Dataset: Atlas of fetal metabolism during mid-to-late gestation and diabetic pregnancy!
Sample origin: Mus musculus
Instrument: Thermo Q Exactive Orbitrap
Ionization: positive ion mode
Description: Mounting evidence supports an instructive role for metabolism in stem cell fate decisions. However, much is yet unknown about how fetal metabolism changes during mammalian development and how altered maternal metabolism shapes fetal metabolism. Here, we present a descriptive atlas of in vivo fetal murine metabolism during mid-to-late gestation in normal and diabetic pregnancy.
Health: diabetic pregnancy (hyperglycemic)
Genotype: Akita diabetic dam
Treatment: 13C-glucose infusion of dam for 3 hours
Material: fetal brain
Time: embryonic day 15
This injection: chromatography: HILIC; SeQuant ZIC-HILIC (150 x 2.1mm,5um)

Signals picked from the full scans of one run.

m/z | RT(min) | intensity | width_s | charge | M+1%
212.0108 | 9.15 | 1.3e5 | 15 | - | -
198.0755 | 9.15 | 1.2e5 | 19 | - | -
227.2219 | 9.15 | 1.2e5 | 31 | 1 | 18
288.0312 | 9.15 | 9.1e4 | 19 | 1 | 19
266.0490 | 9.15 | 6.4e4 | 19 | - | -
202.9738 | 9.15 | 4.7e4 | 16 | - | -
215.1015 | 9.15 | 4.4e4 | 25 | - | -
282.0991 | 9.15 | 4.1e4 | 28 | - | -
281.0723 | 9.15 | 3.7e4 | 25 | - | -
212.1140 | 9.15 | 3.7e4 | 25 | - | -
432.0645 | 9.15 | 3.6e4 | 16 | - | -
293.1440 | 9.15 | 3.6e4 | 15 | - | -
617.8204 | 9.15 | 3.4e4 | 50 | - | -
562.1523 | 9.15 | 3.4e4 | 19 | - | -
246.0355 | 9.15 | 3.3e4 | 25 | - | -
109.0760 | 9.15 | 3.3e4 | 28 | - | -
469.0475 | 9.15 | 3.2e4 | 19 | - | -
190.0703 | 9.15 | 3.0e4 | 25 | - | -
220.0570 | 9.15 | 2.8e4 | 19 | - | -
283.0759 | 9.15 | 2.8e4 | 16 | - | -
281.0285 | 9.15 | 2.7e4 | 22 | - | -
286.0275 | 9.15 | 2.7e4 | 19 | - | -
276.0732 | 9.15 | 2.5e4 | 22 | - | -
196.0797 | 9.15 | 2.5e4 | 171 | - | -
256.9266 | 9.15 | 2.5e4 | 28 | - | -
235.0793 | 9.15 | 2.3e4 | 59 | - | -
157.0965 | 9.15 | 2.2e4 | 136 | - | -
398.9916 | 9.15 | 2.2e4 | 19 | - | -
284.0821 | 9.15 | 2.1e4 | 19 | - | -
706.0797 | 9.15 | 2.0e4 | 28 | - | -
304.0585 | 9.15 | 2.0e4 | 15 | - | -
104.0425 | 9.15 | 2.0e4 | 105 | - | -
332.0523 | 9.15 | 1.9e4 | 22 | - | -
414.8819 | 9.15 | 1.9e4 | 19 | - | -
247.0468 | 9.15 | 1.7e4 | 16 | - | -
496.9682 | 9.15 | 1.7e4 | 13 | - | -
298.9915 | 9.15 | 1.6e4 | 13 | - | -
150.0577 | 9.15 | 1.3e4 | 31 | - | -
212.0857 | 9.20 | 2.0e5 | 137 | - | -
314.1251 | 9.20 | 1.6e5 | 16 | - | -
264.0460 | 9.20 | 6.9e4 | 25 | - | -
247.1025 | 9.20 | 6.5e4 | 19 | - | -
313.0279 | 9.20 | 5.9e4 | 19 | - | -
267.0558 | 9.20 | 4.3e4 | 22 | - | -
176.9608 | 9.20 | 3.8e4 | 38 | - | -
292.1012 | 9.20 | 3.1e4 | 13 | - | -
314.0314 | 9.20 | 2.8e4 | 13 | - | -
220.0077 | 9.20 | 2.8e4 | 16 | - | -
122.0809 | 9.20 | 2.8e4 | 287 | - | -
277.0492 | 9.20 | 2.5e4 | 16 | - | -
315.0343 | 9.20 | 2.0e4 | 16 | - | -
285.0918 | 9.20 | 1.8e4 | 25 | - | -
278.9085 | 9.20 | 1.8e4 | 16 | - | -
221.0109 | 9.20 | 1.8e4 | 13 | - | -
250.0909 | 9.20 | 1.8e4 | 13 | - | -
104.0591 | 9.20 | 1.7e4 | 88 | - | -
186.1481 | 9.20 | 1.1e4 | 57 | - | -
273.0356 | 9.26 | 1.4e5 | 19 | - | -
315.1284 | 9.26 | 1.2e5 | 19 | - | -
171.0046 | 9.26 | 6.5e4 | 19 | - | -
296.0963 | 9.26 | 5.9e4 | 19 | - | -
308.0732 | 9.26 | 5.8e4 | 19 | 1 | 34
219.0967 | 9.26 | 5.7e4 | 19 | - | -
274.0390 | 9.26 | 5.5e4 | 19 | - | -
219.0045 | 9.26 | 5.0e4 | 19 | - | -
291.0460 | 9.26 | 4.9e4 | 22 | - | -
275.0424 | 9.26 | 4.9e4 | 19 | - | -
276.0458 | 9.26 | 4.0e4 | 19 | - | -
237.0148 | 9.26 | 3.9e4 | 16 | - | -
347.1655 | 9.26 | 3.0e4 | 19 | - | -
188.0310 | 9.26 | 2.5e4 | 16 | - | -
408.1051 | 9.26 | 2.2e4 | 16 | - | -
290.0621 | 9.26 | 2.2e4 | 19 | - | -
213.0469 | 9.26 | 2.1e4 | 16 | - | -
240.9241 | 9.26 | 1.5e4 | 13 | - | -
231.0101 | 9.31 | 2.0e5 | 19 | - | -
303.0460 | 9.31 | 5.4e4 | 25 | - | -
457.0499 | 9.31 | 4.9e4 | 19 | - | -
246.9840 | 9.31 | 4.1e4 | 22 | - | -
321.0565 | 9.31 | 3.7e4 | 19 | - | -
479.0321 | 9.31 | 2.6e4 | 19 | - | -
142.9476 | 9.31 | 2.6e4 | 31 | - | -
346.1229 | 9.31 | 2.4e4 | 22 | - | -
554.0756 | 9.31 | 1.6e4 | 13 | - | -
280.1612 | 9.31 | 1.5e4 | 351 | - | -
338.0134 | 9.36 | 1.8e5 | 19 | - | -
298.0212 | 9.36 | 1.4e5 | 19 | - | -
428.0772 | 9.36 | 8.5e4 | 19 | - | -
708.0777 | 9.36 | 2.8e4 | 13 | - | -
353.9873 | 9.36 | 2.6e4 | 13 | - | -
189.1224 | 9.36 | 1.4e4 | 59 | - | -
131.1063 | 9.36 | 1.1e4 | 31 | - | -
118.0721 | 9.36 | 9.2e3 | 16 | - | -
587.0961 | 9.41 | 2.0e5 | 19 | 1 | 43
212.0137 | 9.41 | 1.6e5 | 19 | - | -
590.1062 | 9.41 | 1.2e5 | 19 | 1 | 15
589.0415 | 9.41 | 8.2e4 | 19 | 1 | 44
312.1741 | 9.41 | 5.1e4 | 28 | - | -
291.1537 | 9.41 | 4.7e4 | 31 | - | -
340.1801 | 9.41 | 4.3e4 | 25 | - | -
257.1481 | 9.41 | 4.0e4 | 180 | - | -
665.0356 | 9.41 | 3.6e4 | 19 | - | -
567.0594 | 9.41 | 3.1e4 | 16 | - | -
205.1176 | 9.41 | 2.9e4 | 19 | - | -
319.1596 | 9.41 | 2.7e4 | 19 | - | -
198.0268 | 9.41 | 2.7e4 | 13 | - | -
296.0599 | 9.41 | 2.3e4 | 13 | - | -
365.1283 | 9.41 | 2.3e4 | 19 | - | -
520.2509 | 9.41 | 2.0e4 | 16 | - | -
314.1802 | 9.41 | 2.0e4 | 22 | - | -
145.1330 | 9.41 | 1.8e4 | 22 | - | -
226.0368 | 9.41 | 1.7e4 | 13 | - | -
297.1737 | 9.41 | 1.6e4 | 16 | - | -
217.1788 | 9.41 | 1.0e4 | 19 | - | -
151.0860 | 9.41 | 9.0e3 | 16 | - | -
212.0608 | 9.47 | 2.1e5 | 67 | 1 | 8
315.1842 | 9.47 | 1.6e5 | 28 | - | -
212.1753 | 9.47 | 1.6e5 | 95 | - | -
343.1902 | 9.47 | 1.2e5 | 19 | - | -
427.0931 | 9.47 | 6.5e4 | 19 | - | -
252.1430 | 9.47 | 5.8e4 | 622 | - | -
366.0947 | 9.47 | 2.5e4 | 16 | - | -
296.1518 | 9.47 | 2.5e4 | 22 | - | -
193.1328 | 9.47 | 2.2e4 | 174 | - | -
301.1685 | 9.47 | 2.2e4 | 50 | - | -
243.1363 | 9.47 | 1.5e4 | 44 | - | -
224.1273 | 9.47 | 1.3e4 | 77 | - | -
342.1870 | 9.47 | 1.2e4 | 12 | - | -
299.3041 | 9.47 | 1.1e4 | 28 | - | -
205.1540 | 9.52 | 2.3e5 | 22 | 1 | 9
214.0980 | 9.52 | 1.8e5 | 167 | - | -
260.0518 | 9.52 | 9.5e4 | 25 | - | -
212.0644 | 9.52 | 7.6e4 | 19 | - | -
684.2524 | 9.52 | 5.6e4 | 28 | 1 | 28
722.0248 | 9.52 | 2.8e4 | 12 | - | -
318.1758 | 9.52 | 2.6e4 | 12 | - | -
337.1226 | 9.52 | 2.3e4 | 12 | - | -
725.9225 | 9.52 | 1.8e4 | 25 | - | -
218.9833 | 9.52 | 1.5e4 | 44 | - | -
213.1309 | 9.52 | 1.4e4 | 97 | - | -
426.9894 | 9.52 | 1.4e4 | 25 | - | -
188.0911 | 9.52 | 1.1e4 | 22 | - | -
139.0174 | 9.57 | 1.8e5 | 44 | - | -
364.0634 | 9.57 | 1.4e5 | 19 | 1 | 16
256.1643 | 9.57 | 1.3e5 | 586 | 1 | 12
136.0613 | 9.57 | 9.3e4 | 64 | - | -
228.1949 | 9.57 | 5.8e4 | 568 | - | -
180.0437 | 9.57 | 5.3e4 | 41 | - | -
313.1740 | 9.57 | 4.7e4 | 236 | - | -
383.2156 | 9.57 | 4.5e4 | 223 | - | -
621.0651 | 9.57 | 4.1e4 | 48 | - | -
538.0810 | 9.57 | 3.3e4 | 19 | - | -
649.0195 | 9.57 | 2.9e4 | 19 | - | -
726.9700 | 9.57 | 2.8e4 | 16 | - | -
605.9766 | 9.57 | 2.5e4 | 22 | - | -
246.1325 | 9.57 | 2.3e4 | 130 | - | -
567.9671 | 9.57 | 2.1e4 | 25 | - | -
191.1099 | 9.57 | 2.0e4 | 217 | - | -
225.1222 | 9.57 | 1.3e4 | 25 | - | -
97.0278 | 9.57 | 1.2e4 | 19 | - | -
212.1047 | 9.62 | 1.6e5 | 117 | - | -
710.0748 | 9.62 | 1.3e5 | 51 | - | -
546.9966 | 9.62 | 1.3e5 | 25 | 1 | 26
178.0533 | 9.62 | 1.2e5 | 19 | - | -
710.2181 | 9.62 | 9.8e4 | 54 | - | -
627.9458 | 9.62 | 8.3e4 | 25 | 1 | 28
348.0685 | 9.62 | 7.0e4 | 25 | - | -
586.9737 | 9.62 | 6.1e4 | 25 | - | -
179.0567 | 9.62 | 5.9e4 | 19 | - | -
97.9914 | 9.62 | 4.3e4 | 517 | - | -
589.0070 | 9.62 | 3.2e4 | 22 | - | -
417.1596 | 9.62 | 2.3e4 | 19 | - | -
621.9431 | 9.62 | 2.3e4 | 45 | - | -
214.9701 | 9.62 | 2.2e4 | 44 | - | -
135.0477 | 9.62 | 2.2e4 | 16 | - | -
513.0177 | 9.62 | 2.0e4 | 12 | - | -
180.0600 | 9.62 | 2.0e4 | 12 | - | -
274.0131 | 9.62 | 1.9e4 | 19 | - | -
159.0394 | 9.62 | 1.6e4 | 12 | - | -
136.0510 | 9.62 | 1.5e4 | 12 | - | -
280.1125 | 9.62 | 1.5e4 | 12 | - | -
737.9902 | 9.62 | 1.5e4 | 12 | - | -
186.1117 | 9.62 | 1.4e4 | 25 | - | -
264.1582 | 9.62 | 1.3e4 | 34 | - | -
157.0279 | 9.62 | 1.2e4 | 32 | - | -
183.1010 | 9.62 | 1.1e4 | 22 | - | -
421.1976 | 9.62 | 1.1e4 | 19 | - | -
225.0149 | 9.67 | 1.6e5 | 19 | 1 | 21
319.1120 | 9.67 | 1.5e5 | 16 | - | -
621.4417 | 9.67 | 1.3e5 | 51 | - | -
621.3161 | 9.67 | 1.2e5 | 54 | - | -
621.1908 | 9.67 | 9.6e4 | 48 | - | -
281.0723 | 9.67 | 9.4e4 | 19 | 1 | 28
284.0823 | 9.67 | 8.8e4 | 19 | - | -
710.3615 | 9.67 | 7.0e4 | 25 | - | -
768.0289 | 9.67 | 5.4e4 | 16 | 1 | 33
551.9502 | 9.67 | 5.3e4 | 32 | 1 | 24
267.0557 | 9.67 | 4.6e4 | 22 | - | -
750.0658 | 9.67 | 3.5e4 | 22 | - | -
228.0251 | 9.67 | 3.1e4 | 19 | - | -
